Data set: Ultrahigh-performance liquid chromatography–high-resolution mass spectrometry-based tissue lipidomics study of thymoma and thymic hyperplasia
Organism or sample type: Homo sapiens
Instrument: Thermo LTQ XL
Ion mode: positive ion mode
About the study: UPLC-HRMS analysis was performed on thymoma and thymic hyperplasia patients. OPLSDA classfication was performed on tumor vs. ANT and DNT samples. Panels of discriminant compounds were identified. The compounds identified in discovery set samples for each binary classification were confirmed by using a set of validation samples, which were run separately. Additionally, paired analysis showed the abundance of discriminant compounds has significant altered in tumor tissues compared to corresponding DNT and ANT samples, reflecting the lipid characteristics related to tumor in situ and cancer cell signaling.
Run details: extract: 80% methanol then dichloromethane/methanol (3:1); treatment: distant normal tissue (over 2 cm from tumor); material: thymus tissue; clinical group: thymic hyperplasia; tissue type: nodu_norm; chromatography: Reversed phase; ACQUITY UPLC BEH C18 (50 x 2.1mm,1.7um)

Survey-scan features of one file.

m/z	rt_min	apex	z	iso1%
976.815	14.11	1.5e4	1	66
760.583	14.11	6.0e3	1	38
964.778	14.11	3.1e3	-	-
828.689	14.12	1.5e4	1	64
221.060	14.12	1.1e4	-	-
545.458	14.12	5.4e3	-	-
651.674	14.14	6.5e3	-	-
416.372	14.14	4.9e3	-	-
849.679	14.14	4.3e3	1	60
128.070	14.14	2.9e3	-	-
1108.768	14.16	2.3e4	1	64
736.540	14.16	4.1e3	-	-
686.554	14.16	3.9e3	-	-
487.038	14.16	3.6e3	-	-
770.649	14.16	3.0e3	-	-
692.617	14.18	4.5e4	1	41
516.424	14.18	2.0e4	1	31
1125.794	14.18	6.6e3	1	61
464.372	14.18	6.1e3	-	-
800.650	14.18	5.9e3	-	-
848.694	14.18	4.3e3	-	-
133.105	14.18	3.4e3	-	-
740.634	14.18	3.1e3	-	-
664.586	14.20	5.4e4	1	29
850.182	14.20	4.2e3	2	61
360.361	14.20	3.2e3	-	-
802.673	14.21	9.2e3	1	44
675.674	14.21	8.3e3	1	52
852.680	14.21	7.4e3	1	42
640.574	14.21	6.4e3	-	-
198.740	14.21	4.4e3	-	-
431.382	14.21	3.6e3	-	-
928.757	14.21	3.2e3	-	-
318.942	14.21	3.1e3	-	-
630.616	14.23	1.5e4	1	38
716.638	14.25	2.3e4	1	40
706.572	14.25	3.9e3	-	-
1024.813	14.25	3.3e3	-	-
814.730	14.27	1.5e4	-	-
688.607	14.27	1.0e4	1	42
1017.622	14.27	8.9e3	1	43
951.633	14.27	6.4e3	1	52
814.764	14.27	6.1e3	-	-
488.393	14.27	5.7e3	-	-
878.701	14.27	5.2e3	2	129
738.621	14.27	4.3e3	1	63
851.638	14.27	3.7e3	-	-
922.288	14.27	2.9e3	-	-
774.551	14.27	2.9e3	-	-
883.646	14.28	5.8e4	1	43
835.662	14.28	3.1e4	1	44
814.644	14.28	1.4e4	1	32
732.588	14.28	9.4e3	1	47
825.659	14.28	9.2e3	2	91
203.424	14.28	9.0e3	-	-
814.629	14.28	7.7e3	-	-
923.637	14.28	3.1e3	-	-
203.674	14.30	4.2e3	-	-
972.731	14.32	2.3e4	1	62
813.751	14.32	1.4e4	1	53
196.867	14.32	9.2e3	-	-
813.823	14.32	5.4e3	-	-
842.660	14.33	1.5e4	1	48
788.734	14.33	6.2e3	-	-
908.222	14.33	6.1e3	-	-
813.578	14.33	5.0e3	-	-
198.748	14.33	4.5e3	-	-
813.904	14.33	3.0e3	-	-
814.158	14.33	2.9e3	-	-
812.654	14.35	1.1e4	2	85
826.675	14.35	9.1e3	1	68
273.493	14.35	6.6e3	-	-
813.814	14.35	5.7e3	-	-
788.573	14.35	4.1e3	-	-
892.678	14.35	3.6e3	-	-
594.581	14.37	6.2e4	1	31
857.630	14.37	4.3e4	1	43
639.638	14.37	1.4e4	1	56
800.147	14.37	9.8e3	-	-
196.920	14.37	8.4e3	-	-
799.645	14.37	5.8e3	-	-
839.697	14.38	4.9e4	1	49
809.648	14.38	2.9e4	1	39
946.716	14.38	2.1e4	1	57
907.720	14.38	8.3e3	1	46
628.600	14.38	7.6e3	-	-
925.615	14.38	6.9e3	-	-
429.238	14.38	4.4e3	-	-
197.170	14.38	3.9e3	-	-
769.658	14.38	3.3e3	-	-
691.670	14.40	6.9e4	1	38
787.628	14.40	2.9e4	1	73
991.609	14.40	7.0e3	1	38
198.750	14.40	5.6e3	-	-
654.564	14.40	5.0e3	-	-
825.621	14.40	3.9e3	-	-
866.660	14.40	3.3e3	-	-
787.591	14.42	9.5e3	1	54
787.564	14.42	5.7e3	-	-
965.786	14.42	4.9e3	-	-
819.691	14.42	4.3e3	-	-
787.784	14.42	4.1e3	-	-
602.585	14.42	3.7e3	-	-
794.980	14.42	3.6e3	-	-
604.601	14.42	3.5e3	-	-
815.717	14.42	3.5e3	-	-
683.599	14.42	3.2e3	-	-
871.680	14.42	3.1e3	-	-
800.659	14.43	1.1e4	1	61
665.654	14.45	2.7e4	1	50
425.361	14.45	3.9e3	-	-
782.650	14.45	3.9e3	-	-
924.741	14.47	4.2e4	1	49
504.512	14.47	3.7e4	1	24
896.710	14.47	1.7e4	1	59
936.742	14.47	7.4e3	2	99
521.538	14.47	7.1e3	-	-
198.745	14.47	6.3e3	-	-
868.675	14.47	4.1e3	1	61
609.627	14.49	2.3e4	1	33
494.564	14.49	7.8e3	-	-
610.182	14.49	2.9e3	-	-
240.268	14.50	8.8e3	-	-
965.763	14.50	8.0e3	2	79
780.669	14.50	7.9e3	1	50
194.060	14.50	5.9e3	-	-
635.642	14.50	5.8e3	-	-
650.189	14.50	4.6e3	-	-
973.785	14.50	4.3e3	-	-
614.596	14.50	4.0e3	-	-
698.253	14.52	3.2e4	1	64
544.455	14.52	2.0e4	-	-
139.122	14.52	1.8e4	-	-
523.598	14.52	6.8e3	-	-
530.527	14.52	5.9e3	1	42
626.569	14.52	5.4e3	-	-
198.741	14.52	5.0e3	-	-
654.601	14.52	4.1e3	-	-
818.682	14.52	3.8e3	-	-
674.642	14.52	3.2e3	-	-
338.341	14.52	3.2e3	-	-
760.583	14.52	3.1e3	-	-
800.614	14.54	2.3e4	1	47
661.641	14.54	9.3e3	-	-
957.791	14.54	8.9e3	-	-
928.757	14.54	8.8e3	1	65
658.622	14.54	5.9e3	1	41
752.638	14.54	5.7e3	-	-
632.606	14.54	5.4e3	-	-
778.654	14.54	4.5e3	-	-
778.781	14.54	4.2e3	-	-
150.112	14.54	3.7e3	-	-
708.611	14.55	2.1e4	1	36
964.815	14.55	1.1e4	-	-
680.579	14.55	8.7e3	1	53
806.684	14.55	7.7e3	1	54
829.704	14.55	4.8e3	-	-
936.783	14.55	4.8e3	-	-
642.565	14.55	2.9e3	-	-
827.698	14.57	4.5e4	-	-
522.595	14.57	2.0e4	-	-
954.772	14.57	7.3e3	1	69
855.737	14.57	7.0e3	-	-
719.598	14.57	4.8e3	-	-
669.202	14.57	4.0e3	3	98
842.704	14.57	3.5e3	-	-
832.662	14.57	3.1e3	-	-
1018.824	14.57	2.9e3	-	-
990.830	14.59	1.9e4	1	64
734.626	14.59	6.9e3	1	39
151.061	14.59	3.6e3	-	-
902.694	14.59	3.4e3	-	-
964.777	14.59	3.0e3	-	-
952.815	14.61	2.1e4	1	60
924.784	14.61	2.0e4	1	47
196.866	14.61	7.6e3	-	-
972.783	14.61	7.2e3	-	-
777.778	14.61	6.3e3	-	-
994.783	14.61	5.2e3	2	148
650.644	14.61	3.6e3	-	-
940.778	14.61	3.4e3	-	-
966.793	14.61	3.0e3	-	-
950.799	14.62	2.2e4	1	67
572.486	14.62	1.5e4	1	32
962.799	14.62	1.3e4	1	63
1122.784	14.62	7.8e3	1	76
1023.802	14.62	7.3e3	2	74
592.600	14.62	6.8e3	-	-
470.418	14.62	6.3e3	-	-
988.813	14.62	5.3e3	-	-
824.613	14.62	4.5e3	1	78
706.595	14.62	4.1e3	-	-
999.802	14.62	4.1e3	-	-
806.645	14.62	3.9e3	-	-
1046.779	14.62	3.7e3	1	90
752.689	14.62	3.4e3	-	-
1018.748	14.62	3.3e3	-	-
766.654	14.64	1.8e4	1	41
768.669	14.64	7.5e3	1	70
1001.818	14.64	5.8e3	-	-
